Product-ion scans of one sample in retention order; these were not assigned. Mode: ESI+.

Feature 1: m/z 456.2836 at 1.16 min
peak_list = [(59.062, 6), (60.065, 1), (88.113, 2), (98.095, 1), (156.138, 15), (263.128, 1), (397.203, 2), (398.247, 1), (398.322, 2), (456.286, 100)]

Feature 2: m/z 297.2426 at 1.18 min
peak_list = [(57.072, 5), (121.027, 4), (133.061, 5), (149.022, 100), (150.025, 91), (205.083, 9), (206.089, 18), (261.220, 10), (279.229, 22), (280.162, 46)]

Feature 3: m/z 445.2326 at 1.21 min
peak_list = [(59.064, 24), (120.094, 2), (300.159, 3), (301.133, 3), (386.234, 4), (400.253, 20), (400.339, 2), (428.285, 2), (428.309, 7), (445.238, 100)]

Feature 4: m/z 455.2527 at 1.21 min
peak_list = [(59.062, 36), (119.083, 5), (133.064, 2), (279.117, 1), (313.250, 2), (314.243, 2), (395.202, 2), (419.360, 2), (455.249, 100)]

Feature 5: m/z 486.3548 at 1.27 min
peak_list = [(71.063, 7), (88.112, 31), (119.087, 4), (173.137, 5), (427.224, 48), (441.225, 20), (451.244, 3), (451.374, 3), (469.280, 5), (486.353, 100)]

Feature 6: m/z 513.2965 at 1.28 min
peak_list = [(59.062, 8), (71.058, 2), (327.198, 2), (328.206, 2), (379.115, 1), (453.154, 2), (454.241, 12), (496.269, 1), (496.386, 2), (513.298, 100)]

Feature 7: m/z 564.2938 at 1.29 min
peak_list = [(119.087, 9), (133.064, 31), (279.120, 28), (367.194, 8), (395.185, 10), (413.195, 100), (503.186, 54), (521.201, 6), (547.253, 16), (547.278, 20)]

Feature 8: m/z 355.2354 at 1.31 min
peak_list = [(59.063, 79), (119.086, 8), (133.061, 5), (149.019, 12), (221.117, 13), (232.952, 7), (294.926, 5), (299.142, 14), (319.256, 5), (355.238, 100)]

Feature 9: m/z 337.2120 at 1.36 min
peak_list = [(59.062, 100), (133.063, 4), (216.955, 5), (279.095, 3), (337.212, 59)]

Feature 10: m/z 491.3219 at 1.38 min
peak_list = [(184.072, 8), (223.052, 6), (271.210, 4), (279.107, 2), (279.125, 2), (319.048, 3), (335.173, 2), (375.115, 17), (431.173, 57), (491.324, 100)]

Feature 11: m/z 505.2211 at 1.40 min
peak_list = [(59.061, 13), (89.109, 4), (297.129, 3), (335.186, 3), (362.290, 3), (363.284, 7), (364.298, 7), (437.179, 4), (488.215, 9), (505.226, 100)]

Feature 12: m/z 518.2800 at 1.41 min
peak_list = [(88.112, 100), (119.084, 12), (146.982, 12), (184.072, 9), (313.272, 17), (415.205, 19), (457.194, 9), (459.243, 46), (483.364, 27), (501.272, 20)]

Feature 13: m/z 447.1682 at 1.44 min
peak_list = [(223.050, 7), (259.007, 9), (267.163, 71), (279.108, 6), (285.172, 11), (327.185, 29), (387.244, 22), (388.254, 37), (391.108, 12), (447.169, 100)]

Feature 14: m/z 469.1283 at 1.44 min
peak_list = [(59.061, 2), (85.031, 1), (283.175, 2), (328.255, 2), (349.167, 30), (409.114, 2), (409.168, 4), (409.233, 3), (452.368, 2), (469.134, 100)]

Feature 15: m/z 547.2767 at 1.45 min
peak_list = [(59.062, 7), (119.085, 5), (133.084, 2), (184.072, 4), (383.139, 3), (460.241, 2), (486.204, 2), (530.271, 2), (530.373, 12), (547.275, 100)]

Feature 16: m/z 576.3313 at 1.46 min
peak_list = [(88.112, 18), (279.161, 29), (280.159, 20), (281.167, 17), (455.183, 34), (479.176, 15), (479.400, 16), (496.417, 30), (516.237, 34), (576.328, 100)]

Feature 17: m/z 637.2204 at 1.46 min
peak_list = [(59.062, 9), (349.166, 3), (517.352, 18), (535.128, 2), (577.204, 1), (577.366, 5), (578.326, 2), (620.285, 3), (620.333, 2), (637.221, 100)]

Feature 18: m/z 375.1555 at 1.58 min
peak_list = [(97.077, 4), (98.977, 4), (142.076, 25), (157.099, 29), (173.055, 41), (225.084, 18), (256.955, 6), (356.926, 9), (358.298, 5), (375.157, 100)]

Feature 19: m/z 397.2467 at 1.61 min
peak_list = [(59.062, 47), (119.088, 6), (133.068, 10), (135.080, 10), (207.096, 14), (245.114, 6), (296.161, 8), (379.318, 11), (380.238, 7), (397.243, 100)]

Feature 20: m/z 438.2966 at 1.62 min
peak_list = [(195.115, 3), (261.044, 3), (304.119, 3), (340.293, 2), (355.123, 2), (378.127, 18), (379.226, 21), (379.252, 2), (421.344, 6), (438.301, 100)]

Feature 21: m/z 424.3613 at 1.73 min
peak_list = [(89.061, 15), (133.086, 22), (177.111, 7), (195.122, 3), (239.149, 92), (407.254, 3), (407.337, 45), (424.358, 100)]

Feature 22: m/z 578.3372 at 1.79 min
peak_list = [(88.113, 9), (102.127, 3), (119.087, 4), (321.208, 3), (435.170, 3), (457.202, 93), (475.215, 6), (518.255, 100), (533.288, 6), (578.339, 77)]

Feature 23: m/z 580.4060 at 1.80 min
peak_list = [(184.073, 10), (301.141, 5), (302.144, 6), (504.345, 5), (522.354, 100), (580.409, 19)]

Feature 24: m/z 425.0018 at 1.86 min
peak_list = [(85.026, 17), (89.061, 21), (133.085, 36), (151.098, 10), (177.112, 16), (239.150, 98), (240.150, 55), (407.336, 44), (408.261, 11), (408.341, 100)]

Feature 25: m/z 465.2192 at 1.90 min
peak_list = [(119.086, 9), (197.072, 8), (220.125, 23), (223.151, 9), (235.148, 100), (237.165, 30), (259.008, 8), (313.132, 16), (331.144, 68), (465.217, 40)]

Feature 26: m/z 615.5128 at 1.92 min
peak_list = [(89.060, 13), (133.085, 30), (134.089, 7), (177.110, 18), (178.115, 6), (221.136, 6), (371.227, 4), (415.253, 77), (416.257, 100), (598.462, 21)]

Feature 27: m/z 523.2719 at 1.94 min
peak_list = [(59.062, 16), (86.096, 4), (104.107, 19), (105.109, 6), (125.000, 5), (184.073, 100), (185.076, 25), (340.291, 6), (505.347, 49), (521.692, 6)]

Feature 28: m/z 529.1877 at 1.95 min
peak_list = [(328.209, 3), (329.209, 4), (330.206, 2), (473.124, 63), (529.183, 100)]

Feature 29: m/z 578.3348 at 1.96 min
peak_list = [(88.112, 20), (282.278, 7), (300.290, 6), (435.170, 6), (457.202, 38), (475.216, 1), (491.234, 2), (518.254, 40), (533.280, 2), (578.336, 100)]

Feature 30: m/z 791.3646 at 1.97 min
peak_list = [(282.278, 8), (300.290, 8), (301.292, 6), (435.172, 8), (436.168, 6), (457.151, 100), (513.214, 79), (605.545, 5), (606.553, 43), (791.363, 60)]

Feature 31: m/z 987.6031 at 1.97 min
peak_list = [(339.288, 3), (367.283, 13), (462.294, 4), (480.308, 31), (508.303, 18), (987.603, 100)]

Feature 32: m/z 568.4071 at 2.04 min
peak_list = [(184.073, 10), (492.340, 7), (510.355, 100), (568.406, 17)]

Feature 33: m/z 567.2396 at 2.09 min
peak_list = [(59.063, 13), (184.074, 1), (465.182, 2), (480.310, 3), (482.268, 2), (507.253, 1), (526.227, 1), (526.241, 2), (526.260, 1), (567.237, 100)]

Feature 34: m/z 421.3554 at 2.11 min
peak_list = [(89.058, 19), (133.090, 13), (173.137, 14), (231.018, 16), (239.148, 100), (294.227, 13), (386.347, 17), (403.353, 11), (404.284, 30), (421.349, 82)]

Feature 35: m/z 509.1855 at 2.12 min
peak_list = [(104.108, 4), (223.052, 10), (368.289, 19), (379.098, 6), (380.097, 4), (436.161, 4), (448.226, 4), (453.120, 22), (492.223, 12), (509.184, 100)]

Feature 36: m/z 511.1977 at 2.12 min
peak_list = [(104.108, 23), (105.111, 6), (124.999, 5), (184.073, 100), (185.076, 28), (328.291, 6), (455.137, 19), (492.344, 6), (493.349, 54), (511.197, 51)]

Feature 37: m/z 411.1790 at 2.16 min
peak_list = [(133.065, 47), (261.108, 7), (277.114, 8), (296.185, 22), (304.692, 10), (310.167, 8), (329.249, 5), (371.238, 6), (393.278, 6), (411.179, 100)]

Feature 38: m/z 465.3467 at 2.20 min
peak_list = [(155.010, 3), (173.021, 3), (292.299, 20), (293.303, 100), (310.310, 12), (311.313, 68), (391.281, 16), (447.306, 74), (463.841, 4)]

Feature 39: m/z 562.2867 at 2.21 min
peak_list = [(441.207, 79), (459.225, 5), (501.165, 5), (502.258, 100), (503.251, 8), (531.276, 5)]

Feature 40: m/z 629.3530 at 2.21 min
peak_list = [(89.061, 15), (99.093, 11), (133.085, 20), (177.112, 12), (178.117, 8), (221.138, 7), (415.253, 74), (416.256, 85), (612.465, 17), (629.355, 100)]

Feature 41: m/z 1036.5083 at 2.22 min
peak_list = [(397.203, 5), (506.360, 14), (531.273, 100), (547.273, 5), (548.299, 54), (1036.510, 72)]

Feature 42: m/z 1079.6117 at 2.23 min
peak_list = [(119.085, 5), (397.201, 7), (398.205, 4), (411.179, 4), (531.274, 100), (532.278, 99), (548.299, 53), (549.303, 47), (590.337, 5), (591.333, 4)]

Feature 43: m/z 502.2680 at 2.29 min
peak_list = [(88.113, 1), (161.965, 2), (339.290, 1), (429.165, 2), (441.205, 19), (443.254, 2), (459.231, 6), (459.270, 1), (485.220, 6), (502.268, 100)]

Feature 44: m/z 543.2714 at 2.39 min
peak_list = [(59.063, 12), (133.087, 5), (327.200, 4), (328.199, 12), (329.208, 17), (330.207, 5), (483.215, 2), (526.428, 3), (526.445, 2), (543.276, 100)]

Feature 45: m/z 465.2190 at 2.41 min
peak_list = [(220.125, 33), (223.148, 21), (235.147, 88), (237.163, 15), (281.113, 9), (292.294, 14), (293.302, 59), (311.310, 44), (331.145, 100), (447.306, 45)]

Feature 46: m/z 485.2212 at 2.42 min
peak_list = [(223.051, 13), (279.113, 7), (324.328, 3), (327.236, 3), (335.175, 5), (373.096, 4), (425.208, 3), (427.386, 4), (429.161, 29), (485.217, 100)]

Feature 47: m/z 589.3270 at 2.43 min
peak_list = [(59.062, 12), (311.252, 2), (459.299, 1), (531.269, 1), (587.440, 1), (589.326, 100)]

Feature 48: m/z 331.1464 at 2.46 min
peak_list = [(98.983, 7), (205.098, 10), (220.124, 83), (223.146, 7), (225.069, 6), (235.147, 100), (237.163, 6), (313.132, 9), (314.152, 8), (331.145, 91)]

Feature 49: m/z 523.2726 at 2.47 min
peak_list = [(59.062, 11), (184.074, 5), (220.133, 2), (235.135, 2), (235.150, 2), (403.186, 2), (403.212, 8), (463.181, 3), (465.231, 2), (523.272, 100)]

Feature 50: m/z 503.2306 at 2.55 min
peak_list = [(147.020, 11), (241.067, 6), (321.028, 40), (377.090, 100), (433.149, 35), (447.174, 6), (503.231, 78)]

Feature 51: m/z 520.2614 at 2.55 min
peak_list = [(147.021, 5), (321.027, 21), (377.092, 76), (433.153, 32), (459.216, 4), (503.230, 100), (520.267, 48)]

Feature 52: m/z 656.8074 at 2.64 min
peak_list = [(527.183, 8), (581.241, 17), (582.246, 8), (583.247, 36), (637.304, 54), (638.308, 4), (639.310, 100), (640.316, 10), (654.331, 8), (656.804, 23)]

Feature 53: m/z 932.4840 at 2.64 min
peak_list = [(581.240, 11), (637.305, 100), (654.330, 47), (932.484, 12)]

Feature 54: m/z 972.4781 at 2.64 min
peak_list = [(581.241, 14), (637.303, 100), (638.306, 9), (654.331, 39), (972.480, 35)]

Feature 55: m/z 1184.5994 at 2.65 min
peak_list = [(397.201, 5), (531.273, 100), (548.300, 16), (637.304, 7), (1184.599, 53)]

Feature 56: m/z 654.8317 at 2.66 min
peak_list = [(337.024, 7), (393.086, 7), (469.118, 4), (525.181, 20), (526.182, 3), (581.243, 65), (582.247, 16), (637.306, 100), (638.312, 54)]

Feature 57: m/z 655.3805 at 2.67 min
peak_list = [(525.180, 5), (526.184, 10), (581.243, 12), (582.245, 29), (637.306, 8), (638.307, 100)]

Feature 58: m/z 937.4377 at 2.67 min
peak_list = [(301.141, 34), (659.289, 91), (937.440, 100)]

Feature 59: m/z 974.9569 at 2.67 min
peak_list = [(581.240, 13), (637.305, 100), (638.306, 13), (639.313, 6), (640.308, 4), (654.331, 23), (659.286, 68), (660.291, 4), (966.451, 5), (974.960, 95)]

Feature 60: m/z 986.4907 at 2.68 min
peak_list = [(581.246, 7), (637.305, 94), (654.337, 27), (659.292, 23), (660.283, 14), (675.263, 19), (676.264, 17), (677.265, 8), (682.362, 100), (986.492, 58)]

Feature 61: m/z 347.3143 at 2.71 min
peak_list = [(89.062, 21), (98.983, 14), (133.085, 10), (151.097, 100), (174.124, 13), (253.997, 10), (302.973, 18), (329.278, 14), (330.010, 39), (330.203, 10)]

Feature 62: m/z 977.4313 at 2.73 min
peak_list = [(659.288, 71), (660.290, 4), (977.435, 100)]

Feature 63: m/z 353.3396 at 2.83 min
peak_list = [(59.065, 7), (74.100, 21), (123.115, 6), (137.133, 6), (191.177, 7), (193.192, 6), (308.296, 100), (335.277, 32), (336.323, 26), (336.351, 9)]

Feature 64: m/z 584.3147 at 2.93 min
peak_list = [(159.080, 13), (219.174, 3), (231.078, 6), (253.122, 4), (483.191, 12), (524.270, 3), (539.251, 88), (567.438, 3), (584.314, 100)]

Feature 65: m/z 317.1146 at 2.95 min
peak_list = [(59.061, 3), (93.070, 1), (98.973, 2), (254.206, 2), (256.263, 2), (256.962, 15), (258.254, 1), (275.160, 3), (282.273, 1), (317.115, 100)]

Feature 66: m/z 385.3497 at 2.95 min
peak_list = [(59.063, 21), (194.008, 3), (303.148, 20), (324.323, 5), (350.312, 11), (367.342, 7), (368.312, 4), (368.387, 11), (368.404, 4), (385.348, 100)]

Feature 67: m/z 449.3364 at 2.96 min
peak_list = [(59.063, 29), (88.112, 1), (295.312, 5), (367.252, 2), (406.387, 2), (414.364, 3), (449.335, 100)]

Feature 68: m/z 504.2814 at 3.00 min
peak_list = [(88.112, 1), (136.929, 1), (161.961, 3), (174.947, 1), (443.196, 2), (443.227, 22), (461.245, 3), (469.271, 2), (487.304, 1), (504.282, 100)]

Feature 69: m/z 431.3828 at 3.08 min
peak_list = [(209.176, 2), (226.173, 2), (228.199, 6), (244.193, 7), (311.297, 6), (312.298, 13), (326.958, 4), (386.322, 3), (414.203, 2), (431.383, 100)]

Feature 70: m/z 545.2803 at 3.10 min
peak_list = [(183.040, 12), (229.001, 28), (379.106, 10), (435.170, 100), (545.280, 55)]

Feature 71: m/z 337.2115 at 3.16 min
peak_list = [(59.062, 100), (279.091, 9), (337.210, 58)]

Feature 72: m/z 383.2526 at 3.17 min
peak_list = [(301.142, 34), (309.208, 3), (323.223, 76), (324.223, 2), (341.240, 3), (365.319, 5), (383.250, 100)]

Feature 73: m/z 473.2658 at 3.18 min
peak_list = [(59.062, 12), (137.134, 1), (309.217, 1), (310.206, 1), (378.911, 1), (413.263, 7), (413.283, 1), (414.276, 3), (429.189, 1), (473.263, 100)]

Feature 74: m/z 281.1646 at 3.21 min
peak_list = [(121.030, 5), (123.033, 4), (149.022, 68), (150.026, 94), (151.028, 100), (205.089, 4), (206.089, 10), (207.091, 20), (281.166, 30)]

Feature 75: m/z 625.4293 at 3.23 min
peak_list = [(165.093, 2), (166.094, 1), (281.118, 1), (431.399, 1), (432.397, 6), (565.189, 1), (565.310, 2), (566.323, 1), (608.409, 1), (625.433, 100)]

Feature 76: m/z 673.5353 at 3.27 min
peak_list = [(329.242, 100), (367.282, 18), (389.261, 7), (673.533, 85)]

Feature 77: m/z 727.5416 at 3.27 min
peak_list = [(309.209, 9), (323.226, 5), (383.247, 6), (443.265, 18), (607.496, 9), (667.517, 100), (727.537, 16)]

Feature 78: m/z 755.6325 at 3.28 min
peak_list = [(59.062, 5), (219.177, 3), (329.248, 10), (365.140, 2), (367.287, 5), (411.241, 28), (411.341, 1), (471.192, 2), (695.514, 6), (755.628, 100)]

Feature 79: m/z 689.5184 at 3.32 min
peak_list = [(345.220, 3), (405.230, 7), (411.250, 7), (629.479, 100), (689.512, 46)]

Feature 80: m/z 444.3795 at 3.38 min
peak_list = [(59.063, 30), (185.118, 1), (310.212, 1), (323.225, 2), (324.226, 7), (363.294, 1), (384.243, 2), (409.372, 2), (427.377, 3), (444.379, 100)]

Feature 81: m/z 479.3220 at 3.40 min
peak_list = [(59.063, 11), (88.113, 100), (89.116, 23)]

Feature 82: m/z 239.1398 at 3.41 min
peak_list = [(105.034, 20), (127.058, 6), (154.086, 7), (155.047, 18), (163.075, 56), (170.081, 5), (180.063, 5), (197.096, 14), (197.136, 11), (239.141, 100)]

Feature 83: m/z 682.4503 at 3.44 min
peak_list = [(59.063, 7), (353.191, 8), (531.276, 6), (581.279, 15), (637.339, 100), (665.337, 11), (682.451, 92)]

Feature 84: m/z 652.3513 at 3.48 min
peak_list = [(88.113, 14), (261.110, 1), (531.233, 2), (590.358, 2), (635.391, 3), (650.283, 2), (650.310, 1), (652.351, 100)]

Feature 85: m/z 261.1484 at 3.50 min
peak_list = [(98.976, 100), (99.977, 29), (121.101, 8), (139.995, 16), (158.993, 20), (159.030, 36), (159.998, 19), (160.036, 17), (244.118, 18), (261.150, 9)]

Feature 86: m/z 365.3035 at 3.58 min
peak_list = [(59.068, 2), (67.056, 2), (109.100, 8), (149.023, 4), (165.131, 2), (282.096, 4), (320.296, 10), (320.984, 2), (329.316, 2), (365.305, 100)]

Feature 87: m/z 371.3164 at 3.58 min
peak_list = [(59.063, 98), (101.062, 30), (111.045, 43), (129.052, 99), (147.067, 62), (241.176, 38), (259.192, 48), (268.978, 100), (354.336, 61), (355.208, 41)]

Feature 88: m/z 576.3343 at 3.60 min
peak_list = [(119.085, 17), (133.063, 5), (206.089, 4), (280.166, 5), (281.163, 8), (397.203, 13), (411.185, 5), (413.290, 5), (531.271, 61), (576.337, 100)]

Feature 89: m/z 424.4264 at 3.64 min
peak_list = [(70.066, 9), (133.086, 2), (239.151, 9), (323.226, 11), (336.322, 4), (338.345, 10), (367.372, 6), (381.383, 26), (407.332, 7), (424.426, 100)]

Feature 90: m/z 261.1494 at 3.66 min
peak_list = [(98.976, 100), (99.979, 38), (139.998, 57), (159.029, 21), (160.031, 31), (180.976, 17), (201.020, 23), (201.060, 53), (226.222, 25), (243.206, 32)]

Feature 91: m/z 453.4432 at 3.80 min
peak_list = [(59.062, 29), (184.072, 4), (239.158, 4), (393.169, 7), (413.261, 23), (418.257, 4), (421.354, 4), (436.355, 5), (436.391, 10), (453.441, 100)]

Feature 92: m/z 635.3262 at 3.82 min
peak_list = [(163.107, 2), (219.173, 4), (223.045, 1), (271.210, 3), (361.094, 4), (467.139, 6), (523.199, 13), (579.264, 15), (618.435, 3), (635.327, 100)]

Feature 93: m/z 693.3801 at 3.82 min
peak_list = [(301.126, 3), (301.141, 10), (302.145, 19), (303.149, 8), (413.265, 28), (414.269, 55), (415.273, 55), (578.525, 52), (676.498, 4), (693.390, 100)]

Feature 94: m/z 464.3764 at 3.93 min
peak_list = [(74.097, 28), (86.097, 1), (124.999, 2), (184.071, 2), (292.301, 1), (423.317, 3), (446.318, 1), (447.097, 1), (447.343, 2), (464.378, 100)]

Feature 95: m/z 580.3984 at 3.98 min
peak_list = [(119.085, 14), (133.078, 4), (301.144, 93), (302.145, 100), (429.295, 4), (563.375, 44), (563.404, 7), (580.402, 40)]

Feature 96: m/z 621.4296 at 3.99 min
peak_list = [(59.062, 4), (184.071, 28), (413.266, 6), (417.950, 2), (501.328, 5), (526.227, 5), (538.245, 3), (556.263, 7), (561.424, 2), (621.424, 100)]

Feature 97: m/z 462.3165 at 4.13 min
peak_list = [(59.062, 26), (71.062, 7), (341.008, 13), (404.355, 4), (427.357, 9), (445.114, 26), (445.136, 6), (445.282, 10), (445.323, 5), (462.317, 100)]

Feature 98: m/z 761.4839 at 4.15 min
peak_list = [(179.105, 3), (184.072, 3), (219.173, 66), (688.392, 3), (744.459, 10), (761.485, 100)]

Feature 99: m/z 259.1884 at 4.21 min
peak_list = [(98.973, 51), (158.011, 100), (158.996, 8), (172.111, 8), (218.053, 9), (218.061, 15), (240.992, 9), (242.134, 12), (242.152, 9), (242.189, 16)]

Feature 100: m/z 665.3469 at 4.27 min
peak_list = [(119.084, 9), (133.064, 8), (235.146, 4), (237.163, 19), (279.122, 5), (411.181, 10), (429.190, 8), (531.267, 3), (545.250, 4), (665.347, 100)]

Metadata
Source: Mus musculus
Material: sciatic nerve
Treatment: high-fat diet, diet reversed to control
Time: 24 weeks of age
Strain: C57BL/6
Project: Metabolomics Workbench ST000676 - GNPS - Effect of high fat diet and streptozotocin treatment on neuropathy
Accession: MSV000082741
